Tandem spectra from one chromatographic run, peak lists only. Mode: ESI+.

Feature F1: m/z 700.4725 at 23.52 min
90.9770 <4>, 158.9630 <2>, 226.9525 <8>, 294.9406 <2>, 309.2802 <2>, 362.9280 <4>, 430.9120 <2>, 700.4734 <100>

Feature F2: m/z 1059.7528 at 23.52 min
777.4965 <3>, 1059.7531 <100>

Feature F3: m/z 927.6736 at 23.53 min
927.6741 <100>

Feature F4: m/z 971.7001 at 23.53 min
90.9769 <1>, 971.7015 <100>

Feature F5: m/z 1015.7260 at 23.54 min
90.9770 <2>, 226.9517 <3>, 1015.7271 <100>

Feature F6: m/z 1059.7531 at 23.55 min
1059.7523 <100>

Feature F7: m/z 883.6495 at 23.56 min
813.6972 <5>, 814.6979 <4>, 883.6495 <100>

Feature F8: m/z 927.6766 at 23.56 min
927.6749 <100>

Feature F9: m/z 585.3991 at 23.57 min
585.3978 <100>

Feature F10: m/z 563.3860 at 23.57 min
90.9762 <7>, 226.9514 <31>, 561.3978 <6>, 563.3839 <100>

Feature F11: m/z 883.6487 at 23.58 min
813.6958 <5>, 814.7005 <3>, 815.7004 <2>, 883.6488 <100>

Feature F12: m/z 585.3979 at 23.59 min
585.3985 <100>

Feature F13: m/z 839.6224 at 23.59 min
90.9767 <4>, 226.9509 <6>, 362.9280 <5>, 430.9139 <4>, 839.6226 <100>

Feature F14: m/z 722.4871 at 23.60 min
585.3990 <3>, 585.8962 <2>, 722.4860 <100>

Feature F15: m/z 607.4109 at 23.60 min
90.9764 <3>, 129.9875 <2>, 226.9519 <5>, 265.9626 <7>, 605.4245 <2>, 607.4114 <100>

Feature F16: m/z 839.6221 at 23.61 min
90.9766 <5>, 226.9517 <4>, 362.9269 <5>, 430.9150 <3>, 839.6222 <100>

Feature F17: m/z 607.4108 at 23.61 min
90.9769 <1>, 129.9879 <2>, 226.9514 <4>, 227.2017 <1>, 265.9632 <7>, 605.4231 <2>, 607.4105 <100>

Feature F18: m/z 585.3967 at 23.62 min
585.3980 <100>

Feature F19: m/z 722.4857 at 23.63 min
721.4792 <30>, 721.9812 <24>, 722.4861 <100>

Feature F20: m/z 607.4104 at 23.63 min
90.9768 <2>, 129.9874 <2>, 226.9520 <3>, 227.2007 <1>, 265.9634 <6>, 605.4276 <1>, 607.4113 <100>

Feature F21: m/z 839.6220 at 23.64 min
90.9767 <7>, 226.9519 <9>, 362.9277 <8>, 430.9151 <5>, 839.6215 <100>

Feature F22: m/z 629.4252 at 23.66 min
227.2010 <2>, 629.4241 <100>

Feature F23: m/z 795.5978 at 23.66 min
795.5954 <100>

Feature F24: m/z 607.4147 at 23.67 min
90.9767 <3>, 129.9878 <3>, 226.9512 <6>, 265.9631 <10>, 575.3766 <3>, 605.4218 <2>, 607.4107 <100>

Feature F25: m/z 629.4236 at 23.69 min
629.4241 <100>

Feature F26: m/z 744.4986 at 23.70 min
743.4927 <32>, 743.9939 <26>, 744.4993 <100>

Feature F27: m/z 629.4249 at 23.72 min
561.4479 <2>, 629.4241 <100>

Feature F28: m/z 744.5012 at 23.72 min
743.4921 <23>, 743.9959 <23>, 744.5010 <100>

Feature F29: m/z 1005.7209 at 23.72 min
1005.7211 <100>

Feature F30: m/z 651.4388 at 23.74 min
587.4655 <8>, 651.4383 <100>

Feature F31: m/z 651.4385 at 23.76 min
587.4664 <6>, 649.4476 <2>, 651.4384 <100>

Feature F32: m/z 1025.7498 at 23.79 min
1023.7325 <9>, 1025.7485 <100>

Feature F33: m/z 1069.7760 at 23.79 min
1067.7578 <7>, 1069.7747 <100>

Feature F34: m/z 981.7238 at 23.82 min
979.7068 <9>, 981.7228 <100>

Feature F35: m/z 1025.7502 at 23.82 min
1023.7352 <8>, 1025.7496 <100>

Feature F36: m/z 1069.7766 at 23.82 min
1067.7581 <8>, 1069.7755 <100>

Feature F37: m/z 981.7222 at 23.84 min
979.7070 <8>, 981.7214 <100>

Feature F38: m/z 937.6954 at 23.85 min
935.6803 <10>, 937.6956 <100>

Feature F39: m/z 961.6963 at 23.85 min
961.6962 <100>

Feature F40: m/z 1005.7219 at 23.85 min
1005.7214 <100>

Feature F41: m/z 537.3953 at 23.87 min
85.9978 <4>, 90.9774 <4>, 129.9872 <9>, 158.9653 <4>, 197.9759 <6>, 226.9524 <10>, 265.9628 <18>, 537.3951 <100>

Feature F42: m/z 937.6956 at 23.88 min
935.6776 <8>, 937.6951 <100>

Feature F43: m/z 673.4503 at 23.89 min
90.9768 <7>, 129.9879 <5>, 226.9519 <11>, 265.9619 <12>, 537.3934 <12>, 673.4487 <100>

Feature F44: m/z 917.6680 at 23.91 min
129.9877 <4>, 265.9623 <3>, 917.6685 <100>

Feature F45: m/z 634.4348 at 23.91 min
90.9766 <8>, 226.9518 <24>, 362.9273 <4>, 632.1152 <6>, 634.4338 <100>

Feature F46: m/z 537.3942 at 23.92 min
85.9981 <3>, 90.9768 <4>, 129.9876 <7>, 158.9650 <3>, 197.9751 <4>, 226.9521 <6>, 265.9630 <13>, 537.3952 <100>

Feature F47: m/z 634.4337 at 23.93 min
90.9768 <7>, 226.9518 <25>, 362.9261 <6>, 634.4341 <100>

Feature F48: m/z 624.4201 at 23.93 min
621.9275 <5>, 622.4325 <5>, 624.4213 <100>

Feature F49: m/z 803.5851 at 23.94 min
226.9493 <5>, 803.5861 <100>

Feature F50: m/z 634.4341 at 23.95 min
90.9768 <10>, 158.9645 <3>, 226.9520 <21>, 294.9401 <2>, 362.9276 <5>, 634.4343 <100>

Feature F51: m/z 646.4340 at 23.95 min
129.9875 <3>, 265.9625 <7>, 643.9409 <6>, 646.4338 <100>

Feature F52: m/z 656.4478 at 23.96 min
624.4201 <4>, 624.9214 <4>, 656.4471 <100>

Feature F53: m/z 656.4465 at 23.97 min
624.4193 <4>, 656.4468 <100>

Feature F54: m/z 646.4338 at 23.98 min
129.9870 <3>, 265.9631 <5>, 304.9731 <3>, 643.9410 <7>, 644.4429 <4>, 646.4340 <100>

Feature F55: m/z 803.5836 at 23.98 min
803.5852 <100>, 804.0467 <4>

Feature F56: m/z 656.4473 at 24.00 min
226.9521 <1>, 624.4246 <3>, 654.9357 <1>, 656.4478 <100>

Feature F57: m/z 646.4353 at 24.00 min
129.9875 <3>, 265.9639 <7>, 304.9740 <3>, 643.9409 <6>, 644.4411 <5>, 646.4340 <100>

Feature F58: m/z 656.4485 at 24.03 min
624.4202 <3>, 624.9238 <2>, 654.4335 <3>, 656.4478 <100>

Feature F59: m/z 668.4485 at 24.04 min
665.9548 <5>, 666.4589 <5>, 668.4473 <100>

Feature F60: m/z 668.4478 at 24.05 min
665.9547 <7>, 666.4574 <6>, 668.4470 <100>

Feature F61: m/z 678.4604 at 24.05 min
646.4348 <5>, 646.9365 <5>, 676.4453 <2>, 676.9470 <2>, 678.4609 <100>

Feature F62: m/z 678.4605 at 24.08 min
646.4341 <3>, 646.9354 <2>, 676.4415 <2>, 676.9416 <3>, 678.4605 <100>

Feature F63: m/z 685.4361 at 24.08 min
683.4355 <3>, 685.4351 <100>

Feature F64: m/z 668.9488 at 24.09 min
666.4560 <3>, 668.9482 <100>

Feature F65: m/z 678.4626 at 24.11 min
327.0783 <3>, 383.1407 <3>, 646.4357 <3>, 663.4525 <4>, 676.4485 <3>, 678.4612 <100>

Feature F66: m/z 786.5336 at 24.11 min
122.0968 <39>, 123.0993 <4>, 124.0873 <100>, 125.0905 <8>, 251.0459 <4>, 327.0785 <24>, 328.0820 <6>, 551.3307 <6>, 607.3923 <14>, 608.3966 <5>, 663.4561 <13>, 664.4586 <6>, 699.5563 <5>

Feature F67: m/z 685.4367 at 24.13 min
683.4340 <1>, 685.4368 <100>

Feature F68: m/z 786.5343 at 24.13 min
122.0969 <39>, 123.0993 <5>, 124.0873 <100>, 125.0905 <5>, 251.0464 <3>, 327.0789 <20>, 328.0818 <3>, 383.1396 <6>, 495.2671 <3>, 551.3284 <9>, 552.3321 <3>, 607.3918 <18>, 608.3952 <8>, 663.4548 <12>, 664.4578 <7>, 699.5539 <4>, 700.5560 <3>

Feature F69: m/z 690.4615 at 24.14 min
687.9676 <7>, 688.4479 <9>, 690.4604 <100>

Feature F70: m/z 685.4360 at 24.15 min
685.4362 <100>

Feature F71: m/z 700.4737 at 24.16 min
90.9773 <6>, 158.9646 <3>, 226.9523 <13>, 294.9390 <3>, 362.9279 <6>, 430.9131 <3>, 668.4464 <4>, 668.9507 <6>, 698.4532 <4>, 698.9563 <4>, 700.4742 <100>

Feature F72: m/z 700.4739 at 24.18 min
90.9767 <5>, 226.9520 <8>, 294.9395 <2>, 362.9279 <5>, 430.9136 <3>, 668.4460 <3>, 668.9520 <2>, 698.4511 <3>, 700.4741 <100>

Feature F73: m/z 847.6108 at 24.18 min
129.9878 <4>, 265.9631 <8>, 847.6130 <100>

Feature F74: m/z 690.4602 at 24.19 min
687.9692 <11>, 688.4669 <6>, 690.4604 <100>

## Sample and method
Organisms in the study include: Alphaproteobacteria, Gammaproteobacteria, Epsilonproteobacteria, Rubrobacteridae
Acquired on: maXis
Study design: Sixty difficult-to-grow marine and terrestrial bacterial strains from four phyla were cultivated and their intracellular metabolomes profiled by LC-MS/MS. The aim was to compare metabolic potential across strains and phyla and pre-select promising producers of novel natural products. The design has one extract per strain and no treatment groups.
Extract: acetone extract of biomass
Material: bacterial cells
Method: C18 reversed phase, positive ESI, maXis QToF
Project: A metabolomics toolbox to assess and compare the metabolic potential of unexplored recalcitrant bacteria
